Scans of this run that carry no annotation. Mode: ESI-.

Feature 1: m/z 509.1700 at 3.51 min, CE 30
- 493.1396 (100)
- 425.0766 (39)
- 509.1695 (25)
- 293.0717 (9)
- 494.1407 (8)
- 493.0492 (4)
- 298.8370 (4)
- 72.0690 (3)

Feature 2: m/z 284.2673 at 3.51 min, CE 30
- 284.2676 (100)
- 59.0139 (30)
- 131.0674 (9)
- 218.1703 (8)
- 253.0667 (8)

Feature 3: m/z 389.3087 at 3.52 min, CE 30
- 59.0138 (100)
- 87.0090 (9)
- 80.1664 (6)
- 109.7946 (6)
- 105.1486 (6)
- 53.3401 (6)
- 103.7843 (6)
- 198.5998 (5)
- 66.7175 (5)
- 329.1589 (5)

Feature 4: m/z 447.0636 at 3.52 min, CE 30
- 225.0083 (100)
- 59.0138 (77)
- 57.0344 (48)
- 97.0657 (45)
- 51.0762 (38)
- 87.0084 (36)
- 117.0545 (34)

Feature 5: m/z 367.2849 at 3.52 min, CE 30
- 323.2973 (100)
- 161.1357 (78)

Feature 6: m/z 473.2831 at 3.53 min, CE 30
- 473.2827 (100)
- 59.0139 (13)
- 87.0084 (3)
- 143.0718 (3)
- 253.2274 (3)

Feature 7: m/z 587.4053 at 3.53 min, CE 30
- 288.2917 (100)
- 513.3685 (56)
- 281.2496 (15)
- 288.3258 (12)
- 355.7151 (11)
- 224.0680 (10)
- 569.1283 (10)
- 153.0393 (10)
- 296.2679 (10)
- 222.2818 (9)
- 181.1930 (9)

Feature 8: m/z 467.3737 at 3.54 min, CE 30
- 467.3754 (100)
- 270.2513 (35)
- 269.2512 (19)
- 66.6098 (9)
- 431.6294 (8)
- 55.1060 (8)
- 79.3396 (8)
- 272.4717 (7)
- 79.3338 (7)
- 259.6445 (6)

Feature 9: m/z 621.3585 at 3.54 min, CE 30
- 277.1242 (100)
- 146.0826 (29)
- 244.7616 (27)
- 455.1030 (22)
- 110.8764 (21)
- 229.0992 (21)

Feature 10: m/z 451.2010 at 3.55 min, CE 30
- 219.0512 (100)
- 391.1786 (60)
- 59.0139 (13)
- 407.3534 (9)
- 263.8383 (7)
- 320.7688 (7)
- 51.0165 (6)
- 88.9162 (6)

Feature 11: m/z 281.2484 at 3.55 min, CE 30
- 281.2486 (100)
- 237.1863 (1)

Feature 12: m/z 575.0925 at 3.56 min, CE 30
- 284.9737 (100)
- 353.0365 (72)
- 61.9883 (16)
- 301.2192 (12)
- 354.0379 (9)
- 269.2496 (9)
- 235.7594 (8)
- 390.9635 (8)
- 389.4047 (8)
- 130.1536 (7)

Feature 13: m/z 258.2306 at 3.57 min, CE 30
- 87.0088 (100)
- 59.0139 (49)
- 118.8428 (44)
- 134.9128 (37)

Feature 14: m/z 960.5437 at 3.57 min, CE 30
- 281.2473 (100)
- 578.1046 (22)

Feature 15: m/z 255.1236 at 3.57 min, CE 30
- 57.0345 (100)
- 255.1235 (92)

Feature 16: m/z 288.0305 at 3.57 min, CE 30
- 59.0138 (100)
- 227.9735 (13)
- 203.9720 (9)
- 133.8681 (4)
- 282.8048 (4)

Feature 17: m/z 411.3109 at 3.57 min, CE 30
- 59.0138 (100)
- 393.3419 (49)
- 87.0086 (37)
- 153.0415 (33)
- 91.0464 (32)
- 356.4051 (31)
- 380.9216 (29)

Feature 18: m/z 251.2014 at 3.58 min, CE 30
- 251.2014 (100)
- 224.7412 (5)

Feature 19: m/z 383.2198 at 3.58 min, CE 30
- 302.2214 (100)
- 258.2323 (25)
- 59.0137 (18)
- 301.2166 (16)

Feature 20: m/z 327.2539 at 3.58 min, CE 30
- 327.2520 (100)
- 59.0138 (20)
- 309.2436 (17)
- 91.8717 (8)
- 97.0666 (7)
- 86.0655 (7)

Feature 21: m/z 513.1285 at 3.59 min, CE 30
- 495.1198 (100)
- 353.0372 (71)
- 59.0139 (25)
- 421.1010 (16)

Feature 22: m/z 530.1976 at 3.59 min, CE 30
- 59.0137 (100)
- 301.2173 (58)
- 185.1810 (21)
- 69.9705 (19)

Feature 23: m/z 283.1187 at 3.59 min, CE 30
- 99.0446 (100)
- 283.1191 (91)

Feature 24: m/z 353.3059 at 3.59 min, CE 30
- 264.2369 (100)
- 100.8659 (87)
- 57.9886 (82)
- 319.7187 (82)
- 127.9066 (76)

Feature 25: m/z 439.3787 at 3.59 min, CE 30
- 395.2970 (100)
- 381.3377 (28)
- 59.0141 (28)
- 61.9886 (27)
- 379.3195 (21)
- 252.1243 (19)
- 270.7356 (17)
- 52.9522 (17)

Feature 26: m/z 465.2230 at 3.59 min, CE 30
- 269.2487 (100)
- 301.2175 (76)
- 59.0138 (54)
- 383.2224 (27)
- 141.0169 (17)
- 106.9214 (14)
- 232.0698 (13)
- 74.0329 (13)
- 273.9918 (13)
- 181.7978 (12)

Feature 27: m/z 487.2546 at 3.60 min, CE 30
- 59.0137 (100)
- 279.2343 (16)
- 416.4717 (10)
- 178.0184 (9)
- 53.0440 (8)
- 400.7161 (8)
- 451.3528 (8)

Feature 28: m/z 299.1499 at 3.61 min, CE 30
- 87.0088 (100)
- 59.0138 (85)
- 217.0023 (79)
- 299.1504 (78)
- 204.8649 (36)

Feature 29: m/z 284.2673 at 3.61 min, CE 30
- 284.2669 (100)
- 85.8646 (9)
- 169.1398 (8)

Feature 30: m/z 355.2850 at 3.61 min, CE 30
- 355.2817 (100)
- 59.0138 (19)
- 337.2766 (14)
- 73.0299 (13)
- 54.9831 (10)
- 55.0208 (10)
- 176.7986 (10)

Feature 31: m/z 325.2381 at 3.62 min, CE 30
- 104.8929 (100)
- 130.1210 (89)
- 296.9786 (89)

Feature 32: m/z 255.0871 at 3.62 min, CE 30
- 51.9282 (100)

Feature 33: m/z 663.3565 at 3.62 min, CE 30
- 301.2174 (100)
- 257.2275 (16)
- 320.3677 (13)
- 423.8371 (12)

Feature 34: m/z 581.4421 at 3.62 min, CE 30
- 581.4469 (100)
- 124.1991 (39)
- 106.3431 (39)
- 247.4331 (35)
- 96.2871 (34)
- 64.9861 (32)
- 63.8119 (32)
- 577.7675 (31)
- 95.4542 (30)

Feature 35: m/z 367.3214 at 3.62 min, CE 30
- 367.3260 (100)
- 124.6143 (22)
- 135.7733 (21)
- 51.4800 (21)
- 66.2268 (20)

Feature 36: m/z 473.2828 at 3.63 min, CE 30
- 473.2829 (100)
- 59.0138 (11)
- 441.1133 (3)
- 282.7291 (2)
- 154.9739 (2)
- 125.0602 (2)
- 96.0829 (2)
- 140.8770 (2)

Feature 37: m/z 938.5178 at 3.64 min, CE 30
- 301.2166 (100)
- 302.2206 (57)
- 938.5133 (26)
- 257.2272 (10)
- 258.2320 (8)
- 204.1846 (6)
- 105.9665 (6)

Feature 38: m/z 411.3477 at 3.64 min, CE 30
- 411.3521 (100)
- 393.3396 (10)
- 59.0139 (10)
- 73.1708 (6)
- 55.1746 (5)
- 110.6010 (4)
- 385.5875 (4)

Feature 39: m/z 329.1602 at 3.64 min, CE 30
- 59.0138 (100)
- 329.1625 (52)
- 143.0712 (31)
- 97.0664 (20)
- 50.8978 (18)

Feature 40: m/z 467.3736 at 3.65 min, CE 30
- 270.2520 (100)
- 269.2484 (43)
- 467.3757 (20)
- 196.0382 (11)
- 197.0418 (4)
- 214.0487 (3)
- 271.2559 (2)

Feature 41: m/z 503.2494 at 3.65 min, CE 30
- 59.0138 (100)
- 307.2642 (99)
- 383.8275 (45)
- 366.2987 (42)
- 306.0382 (41)
- 251.3168 (34)

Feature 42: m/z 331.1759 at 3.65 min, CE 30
- 59.0138 (100)
- 331.1767 (16)
- 87.0088 (14)
- 296.1207 (14)

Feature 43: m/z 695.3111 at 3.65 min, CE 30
- 274.8653 (100)
- 115.0403 (92)
- 420.8836 (90)
- 320.7343 (81)

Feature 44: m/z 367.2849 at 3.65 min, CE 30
- 367.2805 (100)
- 323.2967 (38)
- 77.0783 (26)

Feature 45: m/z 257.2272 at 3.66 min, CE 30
- 153.0918 (100)
- 59.0139 (73)
- 87.0086 (73)
- 97.0659 (59)
- 195.1036 (58)
- 213.1147 (50)

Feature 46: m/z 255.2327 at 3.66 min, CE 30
- 255.2325 (100)
- 255.1972 (10)
- 255.2591 (2)
- 255.1605 (1)
- 255.1250 (1)
- 255.0892 (1)

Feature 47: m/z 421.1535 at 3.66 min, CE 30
- 59.0139 (100)
- 57.0344 (51)
- 117.9382 (45)
- 255.0012 (44)
- 99.9177 (43)

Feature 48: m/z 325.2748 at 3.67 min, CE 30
- 325.2771 (100)
- 281.2479 (21)
- 281.2140 (13)
- 298.8972 (11)
- 164.1687 (11)
- 222.2816 (10)
- 133.1638 (10)

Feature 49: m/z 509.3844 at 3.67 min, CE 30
- 493.1405 (100)
- 425.0779 (42)
- 494.1391 (26)
- 293.0712 (10)
- 426.0755 (8)
- 284.2668 (6)
- 87.0085 (5)
- 374.2474 (5)

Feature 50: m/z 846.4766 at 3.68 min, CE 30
- 269.2489 (100)
- 846.4682 (35)
- 411.7422 (33)
- 147.1327 (32)
- 255.0711 (31)
- 89.0108 (31)

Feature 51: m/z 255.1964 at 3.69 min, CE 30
- 255.2326 (100)
- 255.1983 (7)
- 255.2587 (2)
- 255.1626 (1)
- 255.1248 (1)

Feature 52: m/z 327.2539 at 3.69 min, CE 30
- 327.2497 (100)
- 309.2439 (30)
- 59.0138 (13)
- 51.0165 (8)

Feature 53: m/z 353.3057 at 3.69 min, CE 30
- 353.3104 (100)
- 84.8130 (9)
- 79.9234 (9)

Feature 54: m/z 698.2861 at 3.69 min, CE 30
- 77.5921 (100)
- 81.2028 (96)

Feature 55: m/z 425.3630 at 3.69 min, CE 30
- 225.0089 (100)
- 84.1001 (97)
- 394.9170 (85)
- 124.0728 (84)
- 201.1267 (80)

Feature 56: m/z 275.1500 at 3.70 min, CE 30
- 59.0140 (100)
- 275.1517 (67)
- 54.8991 (37)
- 227.9573 (36)
- 166.9956 (35)

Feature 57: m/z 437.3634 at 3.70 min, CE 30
- 59.0138 (100)
- 437.3662 (91)
- 128.0548 (10)
- 169.2062 (10)
- 100.9504 (9)

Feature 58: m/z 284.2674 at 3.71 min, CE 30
- 284.2676 (100)
- 271.9319 (9)
- 126.9558 (9)
- 140.0822 (8)

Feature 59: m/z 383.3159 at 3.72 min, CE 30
- 339.2310 (100)
- 383.3217 (81)
- 301.2170 (39)
- 59.0137 (38)
- 326.1512 (36)
- 365.3094 (19)
- 200.0112 (18)
- 361.1371 (18)
- 110.8765 (17)

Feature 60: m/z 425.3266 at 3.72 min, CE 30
- 225.0087 (100)
- 113.0929 (33)
- 157.1523 (31)
- 298.8184 (30)

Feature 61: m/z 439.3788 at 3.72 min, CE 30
- 439.3843 (100)
- 59.0139 (28)
- 381.3359 (27)
- 395.2964 (22)
- 165.0517 (13)
- 184.0104 (13)
- 102.9396 (13)

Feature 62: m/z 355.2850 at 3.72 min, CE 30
- 59.0136 (100)
- 297.2452 (85)
- 337.2752 (55)
- 204.1429 (55)
- 57.9298 (47)
- 148.1658 (46)

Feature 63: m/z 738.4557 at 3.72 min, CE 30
- 115.0399 (100)
- 281.2487 (52)
- 266.9875 (21)
- 506.3287 (17)
- 664.4218 (17)
- 604.3579 (15)
- 286.9915 (11)
- 391.0022 (9)
- 665.4213 (6)
- 81.0554 (6)
- 157.0863 (5)
- 632.4833 (5)

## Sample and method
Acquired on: Thermo Orbitrap ID-X Tribrid
Sample: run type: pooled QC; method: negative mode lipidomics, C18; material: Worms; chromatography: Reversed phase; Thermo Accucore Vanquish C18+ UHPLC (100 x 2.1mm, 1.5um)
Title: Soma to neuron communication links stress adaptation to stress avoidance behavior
